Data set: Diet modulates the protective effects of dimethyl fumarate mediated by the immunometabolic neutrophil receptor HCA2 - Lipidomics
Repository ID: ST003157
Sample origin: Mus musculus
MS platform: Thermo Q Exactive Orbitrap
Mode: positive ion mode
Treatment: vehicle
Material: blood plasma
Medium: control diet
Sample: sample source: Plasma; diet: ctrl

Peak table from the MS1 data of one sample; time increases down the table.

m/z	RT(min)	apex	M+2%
1536.3247	22.42	6.6e5	-
1086.9513	22.42	6.2e5	-
929.8904	22.42	6.0e5	-
1339.2909	22.42	5.1e5	-
1213.1040	22.42	4.9e5	-
1515.2628	22.42	3.7e5	-
925.8085	22.42	2.4e5	-
1540.2735	22.42	2.4e5	-
920.9033	22.47	1.1e7	22
925.8585	22.47	7.6e6	21
894.8885	22.47	5.6e6	20
622.6231	22.47	4.0e6	-
977.8891	22.47	1.7e6	-
1119.0082	22.47	7.9e5	-
1484.2924	22.47	6.7e5	-
1162.0803	22.47	3.8e5	-
1239.1236	22.47	3.1e5	-
1489.2455	22.47	2.8e5	-
902.8928	22.47	2.1e5	-
990.9457	22.51	1.1e7	25
1016.9611	22.51	7.1e6	-
1042.9774	22.51	6.3e6	-
899.8430	22.51	5.2e6	-
1068.9934	22.51	4.4e6	-
995.9014	22.51	3.2e6	24
1047.9326	22.51	1.9e6	-
1073.9485	22.51	1.3e6	-
1107.0079	22.51	7.7e5	-
876.8722	22.51	3.6e5	-
881.8315	22.51	2.4e5	-
850.8609	22.51	2.1e5	-
1095.0093	22.56	8.4e6	-
964.9307	22.56	5.8e6	22
1021.9170	22.56	2.6e6	-
1099.9642	22.56	2.5e6	-
969.8864	22.56	1.9e6	22
934.9202	22.56	8.5e5	-
1145.0242	22.56	4.0e5	-
1589.3699	22.56	3.1e5	-
1563.3508	22.56	2.7e5	-
986.9531	22.56	2.4e5	-
939.8755	22.62	7.4e5	-
965.8913	22.62	3.4e5	-
1538.3431	22.62	2.2e5	-
1056.9943	22.65	3.3e6	29
1083.0101	22.65	2.5e6	-
1004.9622	22.65	2.2e6	26
1331.2555	22.65	1.9e6	57
1121.0247	22.65	1.6e6	-
1061.9494	22.65	1.1e6	-
1087.9652	22.65	9.2e5	-
1009.9176	22.65	7.5e5	28
913.8604	22.65	7.2e5	-
635.6361	22.65	6.6e5	-
908.9047	22.65	6.3e5	26
1125.9801	22.65	6.3e5	-
960.9372	22.65	5.2e5	-
1171.0413	22.65	4.9e5	-
1338.2151	22.65	2.5e5	-
1109.0254	22.70	4.0e6	-
1030.9780	22.70	2.0e6	-
978.9464	22.70	1.8e6	22
974.9518	22.70	1.6e6	24
1113.9804	22.70	1.2e6	-
979.9063	22.70	1.0e6	-
890.8941	22.70	2.7e5	-
1215.1250	22.70	2.6e5	-
1159.0413	22.70	2.1e5	-
1241.1394	22.70	2.0e5	-
675.6673	22.72	1.3e6	-
1147.0403	22.72	7.2e5	-
1035.9336	22.72	6.5e5	-
1000.9676	22.72	5.2e5	-
983.9009	22.72	5.1e5	24
1005.9213	22.72	2.7e5	-
1151.9955	22.72	2.5e5	-
948.9358	22.75	3.1e6	23
953.8907	22.75	2.6e6	23
931.9098	22.75	2.4e5	-
1097.0253	22.78	7.3e6	-
1101.9801	22.78	2.6e6	-
649.6517	22.78	2.1e6	13
1297.1077	22.78	2.7e5	-
927.7456	22.78	2.5e5	-
1591.3842	22.78	2.4e5	-
1071.0101	22.81	7.4e6	30
1018.9781	22.81	2.8e6	27
1075.9648	22.81	2.6e6	27
927.8747	22.81	1.9e6	20
922.9198	22.81	1.8e6	22
1023.9331	22.81	9.9e5	26
316.1884	22.81	4.6e5	-
677.6821	22.81	4.4e5	-
1135.0392	22.81	3.4e5	-
1245.0781	22.81	2.2e5	-
1123.0410	22.84	7.7e6	34
1127.9956	22.84	2.8e6	34
1173.0570	22.84	4.2e5	-
1271.0934	22.84	2.2e5	-
1044.9942	22.87	2.8e6	-
992.9625	22.87	2.0e6	25
1049.9494	22.87	9.6e5	-
997.9178	22.87	6.2e5	25
948.8059	22.87	2.4e5	-
847.7619	22.87	2.1e5	-
1059.0103	22.89	1.4e6	-
962.9518	22.89	3.4e5	25
967.9067	22.89	2.9e5	-
1111.0418	22.93	3.1e6	33
1115.9971	22.93	1.2e6	28
1063.9658	22.93	4.8e5	-
1399.3202	22.93	2.8e5	65
1085.0265	22.97	3.3e6	33
1089.9819	22.97	1.3e6	31
1032.9946	22.97	1.0e6	29
1149.0557	22.97	6.5e5	-
1037.9500	22.97	4.1e5	-
941.8914	22.97	3.4e5	-
936.9368	22.97	2.8e5	-
1154.0119	22.97	2.4e5	-
663.6681	22.97	2.3e5	-
1137.0568	23.00	7.9e5	-
1142.0118	23.00	2.9e5	-
1006.9780	23.03	5.1e5	22
1278.0649	23.06	2.5e5	41
1299.1255	23.06	2.1e5	47
1125.0567	23.09	7.4e6	33
1073.0259	23.09	3.1e6	29
1130.0115	23.09	2.7e6	31
1077.9813	23.09	1.2e6	28
976.9675	23.09	6.8e5	29
981.9222	23.09	6.5e5	26
1273.1100	23.09	4.1e5	42
1145.9841	23.09	2.2e5	41
1099.0418	23.11	7.0e6	30
1103.9964	23.11	2.7e6	31
877.7300	23.11	8.2e5	-
903.7450	23.11	7.8e5	-
677.6837	23.11	5.4e5	-
1002.9835	23.11	3.3e5	26
929.7602	23.11	2.1e5	-
1047.0098	23.14	1.8e6	29
950.9515	23.14	6.6e5	22
955.9063	23.14	6.5e5	24
1051.9654	23.14	6.4e5	27
1007.9379	23.14	2.2e5	28
1151.0722	23.17	1.4e6	-
1156.0274	23.17	5.3e5	-
1020.9943	23.20	1.0e6	28
1025.9497	23.20	3.7e5	25
1087.0422	23.23	1.5e6	31
1091.9975	23.23	6.0e5	25
1139.0730	23.25	8.2e5	38
1144.0283	23.25	3.6e5	36
1113.0576	23.28	1.5e6	35
1061.0263	23.28	7.5e5	31
1118.0128	23.28	6.1e5	27
1065.9818	23.28	2.8e5	31
1035.0096	23.37	2.2e5	29
1101.0578	23.39	2.7e6	33
1106.0130	23.39	1.1e6	33
1004.9990	23.39	2.1e5	27
1153.0885	23.42	1.3e6	34
1158.0436	23.42	6.5e5	32
1127.0733	23.44	2.4e6	33
1132.0283	23.44	1.1e6	32
1075.0419	23.44	1.0e6	28
1079.9976	23.44	4.5e5	30
1115.0735	23.57	5.0e5	32
1049.0254	23.57	2.3e5	33
1120.0292	23.57	2.1e5	27
1141.0891	23.60	3.9e5	38
1089.0577	23.62	2.7e5	32
1129.0891	23.76	7.0e5	33
1134.0448	23.76	3.1e5	36
1155.1047	23.81	5.6e5	37
1103.0731	23.81	3.8e5	27
1160.0596	23.81	3.0e5	30
1181.1202	23.81	2.4e5	39
1501.4206	25.36	3.5e5	67
1529.4513	25.89	2.4e5	64
1569.4824	25.91	2.0e5	81
874.7853	27.30	2.4e6	-
876.7997	27.30	1.9e6	18
900.8003	27.30	1.4e6	-
872.7704	27.30	1.3e6	-
898.7855	27.30	1.3e6	-
902.8160	27.30	1.1e6	-
879.7404	27.30	8.3e5	-
881.7553	27.30	5.9e5	22
695.5734	27.30	5.7e5	14
848.7697	27.30	5.6e5	-
896.7686	27.30	5.4e5	-
369.3511	27.30	5.2e5	-
877.7263	27.30	4.3e5	-
903.7414	27.30	4.2e5	-
905.7562	27.30	4.1e5	-
926.8160	27.30	3.7e5	-
577.5187	27.30	3.5e5	-
690.6186	27.30	3.2e5	-
